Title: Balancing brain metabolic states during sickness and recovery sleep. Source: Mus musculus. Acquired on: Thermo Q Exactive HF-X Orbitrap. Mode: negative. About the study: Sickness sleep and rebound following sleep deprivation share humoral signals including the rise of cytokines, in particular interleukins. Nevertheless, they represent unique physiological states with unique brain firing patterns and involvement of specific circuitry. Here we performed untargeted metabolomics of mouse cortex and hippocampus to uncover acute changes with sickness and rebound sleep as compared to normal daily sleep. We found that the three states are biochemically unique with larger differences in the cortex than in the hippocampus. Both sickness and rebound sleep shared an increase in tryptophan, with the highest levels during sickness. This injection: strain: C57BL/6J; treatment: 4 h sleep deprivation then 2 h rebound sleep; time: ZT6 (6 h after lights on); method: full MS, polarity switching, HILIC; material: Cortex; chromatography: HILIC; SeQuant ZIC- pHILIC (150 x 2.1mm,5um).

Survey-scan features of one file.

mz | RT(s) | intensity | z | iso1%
857.5192 | 76 | 4.3e5 | 1 | 65
832.5144 | 76 | 4.1e5 | 1 | 44
66.2878 | 76 | 3.6e5 | - | -
810.5303 | 76 | 3.6e5 | 1 | 63
66.2883 | 76 | 3.3e5 | - | -
136.0514 | 76 | 3.0e5 | - | -
106.0409 | 77 | 3.4e6 | 1 | 8
555.2727 | 77 | 1.3e6 | 1 | 32
277.1843 | 77 | 9.5e5 | - | -
107.0362 | 77 | 9.0e5 | - | -
331.2640 | 77 | 7.9e5 | 1 | 34
309.1528 | 77 | 6.5e5 | - | -
883.5349 | 77 | 5.8e5 | 1 | 59
362.2369 | 77 | 5.2e5 | - | -
132.0566 | 77 | 4.6e5 | - | -
266.1473 | 77 | 4.6e5 | - | -
329.2485 | 77 | 4.3e5 | - | -
121.0518 | 77 | 4.1e5 | - | -
307.2641 | 77 | 4.1e5 | - | -
163.0625 | 77 | 4.1e5 | - | -
148.0515 | 77 | 3.8e5 | - | -
120.0566 | 77 | 3.6e5 | - | -
535.2658 | 77 | 3.6e5 | 1 | 35
878.4979 | 77 | 3.3e5 | - | -
388.2526 | 77 | 3.3e5 | - | -
307.1583 | 77 | 3.2e5 | - | -
75.8091 | 78 | 1.7e6 | - | -
305.2479 | 78 | 1.6e6 | 1 | 22
75.8098 | 78 | 1.5e6 | - | -
509.2882 | 78 | 1.5e6 | 1 | 30
467.3140 | 78 | 1.4e6 | 1 | 26
447.1341 | 78 | 7.7e5 | - | -
76.0599 | 78 | 4.3e5 | - | -
295.1373 | 78 | 4.1e5 | - | -
70.3130 | 78 | 3.8e5 | - | -
275.2015 | 78 | 3.5e5 | - | -
70.3136 | 78 | 3.4e5 | - | -
76.0606 | 78 | 3.3e5 | - | -
443.9966 | 78 | 3.1e5 | - | -
259.2431 | 78 | 3.0e5 | - | -
